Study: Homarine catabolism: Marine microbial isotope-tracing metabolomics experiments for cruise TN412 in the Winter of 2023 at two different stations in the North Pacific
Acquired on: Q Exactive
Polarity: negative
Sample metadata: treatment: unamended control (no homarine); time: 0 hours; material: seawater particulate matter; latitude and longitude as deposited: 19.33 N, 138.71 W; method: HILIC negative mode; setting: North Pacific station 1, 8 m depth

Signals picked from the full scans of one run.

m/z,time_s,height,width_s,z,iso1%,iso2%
61.001,747,3.8e5,11,-,-,-
80.964,750,6.4e5,51,-,-,-
104.034,751,9.6e5,12,1,3,-
106.040,751,6.6e5,5,-,-,-
107.035,751,2.2e5,7,-,-,-
145.050,752,2.7e5,10,-,-,-
80.964,752,5.7e5,22,-,-,-
208.020,762,2.7e5,15,-,-,-
146.045,764,7.1e6,9,1,5,1
168.027,764,9.2e5,12,1,7,-
102.055,764,8.9e5,9,1,4,-
128.034,764,8.8e5,9,1,8,-
337.063,764,3.0e5,8,-,-,-
315.081,765,4.2e5,8,1,10,-
106.040,769,4.6e5,4,-,-,-
83.024,769,2.3e5,4,-,-,-
317.055,773,5.4e5,11,1,11,-
87.044,776,2.7e5,144,-,-,-
132.029,777,1.4e6,8,1,4,-
154.011,777,3.2e5,8,-,-,-
106.040,780,2.9e5,5,-,-,-
147.029,781,3.3e5,14,-,-,-
61.987,789,1.8e6,7,-,-,-
96.969,792,3.8e5,7,-,-,-
80.964,795,5.4e5,19,-,-,-
147.029,800,3.7e5,11,-,-,-
117.018,801,8.6e5,9,1,5,-
61.987,802,1.9e6,12,-,-,-
61.987,805,1.9e6,5,-,-,-
133.013,805,8.1e5,9,-,-,-
135.944,806,2.8e5,51,-,-,-
106.040,815,3.6e5,9,-,-,-
61.987,818,3.2e6,7,-,-,-
96.969,819,4.8e5,32,-,-,-
162.959,821,3.1e5,117,-,-,-
61.987,824,1.9e6,14,-,-,-
80.964,827,5.2e5,42,-,-,-
103.003,830,3.6e5,9,-,-,-
133.013,831,3.3e5,5,-,-,-
175.024,832,4.4e5,8,-,-,-
61.987,836,1.8e6,10,-,-,-
61.001,837,3.2e5,6,-,-,-
133.013,839,2.4e6,9,1,4,-
165.019,841,7.2e5,9,1,10,-
106.040,842,4.8e5,5,-,-,-
121.028,842,2.4e5,15,-,-,-
61.987,848,1.7e6,8,-,-,-
106.040,852,2.7e5,7,-,-,-
106.040,863,3.0e5,7,-,-,-
61.987,865,1.7e6,10,-,-,-
61.987,870,1.6e6,8,-,-,-
135.944,873,3.5e5,72,-,-,-
106.040,876,7.5e5,4,-,-,-
83.024,876,3.5e5,4,-,-,-
109.040,876,2.4e5,5,-,-,-
61.987,877,1.7e6,10,-,-,-
61.987,889,1.6e6,8,-,-,-
90.970,890,3.7e5,210,-,-,-
94.992,892,4.7e5,93,-,-,-
158.934,893,2.7e5,4,-,-,-
118.941,894,6.5e5,39,-,-,-
336.859,895,2.6e5,4,-,-,-
314.877,896,2.9e5,5,-,-,-
215.074,897,2.5e5,215,-,-,-
61.995,898,8.4e6,216,-,-,-
88.987,898,1.1e6,10,-,-,-
96.976,899,1.6e6,4,-,-,-
61.001,899,8.4e5,7,-,-,-
73.028,899,3.4e5,9,-,-,-
96.712,900,9.7e5,8,-,-,-
196.931,901,2.7e6,18,-,-,-
106.040,901,2.1e6,5,-,-,-
96.959,902,1.1e9,18,1,0,5
194.927,902,1.7e8,18,-,-,-
196.923,902,1.7e7,17,-,-,-
176.916,902,1.9e6,17,-,-,-
292.895,902,1.6e6,13,-,-,-
174.937,903,5.2e5,9,-,-,-
213.073,903,4.6e5,13,-,-,-
97.958,903,8.4e6,19,-,-,-
79.956,903,5.0e6,17,-,-,-
135.944,903,5.6e5,16,-,-,-
100.959,903,4.4e5,19,-,-,-
195.926,904,2.7e6,17,-,-,-
96.977,904,1.7e6,11,-,-,-
195.931,904,5.8e5,18,-,-,-
226.924,904,3.5e5,12,-,-,-
81.952,905,4.5e5,14,-,-,-
216.909,907,1.8e6,62,-,-,-
96.977,907,1.5e6,6,-,-,-
61.996,907,9.6e5,56,-,-,-
214.071,909,2.3e6,816,-,-,-
96.712,909,9.9e5,6,-,-,-
97.207,909,9.4e5,17,-,-,-
61.001,909,8.1e5,11,-,-,-
61.115,909,3.9e5,9,-,-,-
87.044,910,4.8e5,6,-,-,-
156.012,911,5.1e6,816,-,-,-
61.987,911,2.4e6,28,-,-,-
80.964,911,8.2e5,66,-,-,-
198.919,911,4.4e5,5,-,-,-
117.018,911,2.7e5,20,-,-,-
174.937,913,3.5e5,16,-,-,-
96.712,914,6.5e5,7,-,-,-
157.015,914,5.9e5,7,-,-,-
226.054,914,3.3e5,28,-,-,-
91.021,916,3.8e5,8,-,-,-
75.008,916,2.9e5,16,-,-,-
249.977,916,2.6e5,9,-,-,-
212.075,919,4.5e7,816,1,11,-
96.712,920,3.9e5,4,-,-,-
61.017,920,2.5e5,7,-,-,-
62.996,921,6.3e6,812,-,-,-
61.001,921,8.1e5,32,-,-,-
283.265,921,2.5e5,107,-,-,-
61.995,923,8.5e6,600,-,-,-
98.966,925,3.2e5,16,-,-,-
106.040,927,9.0e5,4,-,-,-
83.024,927,3.9e5,5,-,-,-
109.040,927,2.4e5,4,-,-,-
314.877,930,2.7e5,21,-,-,-
106.040,933,6.3e5,5,-,-,-
61.002,933,2.7e5,7,-,-,-
83.024,933,2.7e5,6,-,-,-
61.987,940,1.9e6,9,-,-,-
336.859,946,2.5e5,35,-,-,-
106.040,948,4.4e5,5,-,-,-
175.024,954,2.7e5,10,-,-,-
209.009,957,2.7e5,11,1,12,-
94.980,958,7.9e5,21,-,-,-
61.001,959,4.6e5,30,-,-,-
61.001,960,3.4e5,7,-,-,-
106.040,962,4.1e5,4,-,-,-
83.024,963,2.7e5,4,-,-,-
118.941,964,6.8e5,37,-,-,-
194.927,964,5.7e6,4,-,-,-
61.987,964,2.2e6,22,-,-,-
98.955,964,8.5e5,12,-,-,-
196.923,964,4.6e5,4,-,-,-
80.916,964,3.7e5,4,-,-,-
94.992,966,7.9e5,35,-,-,-
80.964,968,5.7e5,18,-,-,-
191.019,968,2.5e5,49,-,-,-
106.040,969,8.6e5,4,-,-,-
61.987,970,1.5e6,10,-,-,-
94.979,974,6.8e5,31,-,-,-
106.040,979,8.9e5,4,-,-,-
91.029,979,2.4e5,4,-,-,-
61.987,980,1.4e6,21,-,-,-
166.054,987,2.6e5,295,-,-,-
80.964,990,4.9e5,22,-,-,-
94.979,998,7.2e5,15,-,-,-
61.987,1006,1.3e6,10,-,-,-
80.964,1010,5.7e5,388,-,-,-
61.987,1012,1.3e6,26,-,-,-
61.001,1015,2.7e5,11,-,-,-
94.979,1015,6.5e5,30,-,-,-
106.040,1016,5.7e5,4,-,-,-
106.040,1023,5.0e5,4,-,-,-
61.996,1027,4.5e5,34,-,-,-
116.927,1035,5.3e5,60,-,-,-
61.987,1046,1.2e6,4,-,-,-
94.979,1046,6.3e5,20,-,-,-
165.019,1048,2.5e5,11,-,-,-
209.009,1049,5.9e5,10,1,11,-
61.987,1052,1.3e6,18,-,-,-
106.040,1055,1.6e6,5,-,-,-
83.024,1055,5.0e5,4,-,-,-
109.040,1055,5.0e5,5,-,-,-
107.035,1055,3.8e5,10,-,-,-
91.029,1055,2.8e5,5,-,-,-
116.927,1064,1.0e6,12,-,-,-
94.980,1064,5.7e5,331,-,-,-
61.987,1068,1.3e6,10,-,-,-
106.040,1072,2.3e5,4,-,-,-
61.996,1081,4.6e5,73,-,-,-
112.936,1085,4.5e5,13,-,-,-
61.987,1086,1.3e6,6,-,-,-
106.040,1086,2.9e5,4,-,-,-
61.001,1088,4.4e5,122,-,-,-
61.987,1097,1.2e6,14,-,-,-
106.040,1102,1.6e6,4,1,5,-
109.040,1102,4.8e5,7,-,-,-
83.024,1102,4.1e5,9,-,-,-
107.035,1102,4.0e5,12,-,-,-
91.029,1102,3.2e5,13,-,-,-
132.056,1102,2.4e5,12,-,-,-
137.940,1115,3.4e5,66,-,-,-
90.970,1115,3.3e5,302,-,-,-
172.970,1119,2.5e5,405,-,-,-
61.987,1120,1.2e6,14,-,-,-
135.944,1122,8.0e5,70,-,-,-
83.024,1122,6.1e5,3,-,-,-
106.040,1123,2.4e6,5,1,4,-
109.040,1123,7.5e5,5,-,-,-
107.035,1123,5.9e5,5,-,-,-
91.029,1123,4.3e5,5,-,-,-
132.056,1123,4.2e5,5,-,-,-
68.013,1123,3.7e5,5,-,-,-
145.051,1123,2.8e5,5,-,-,-
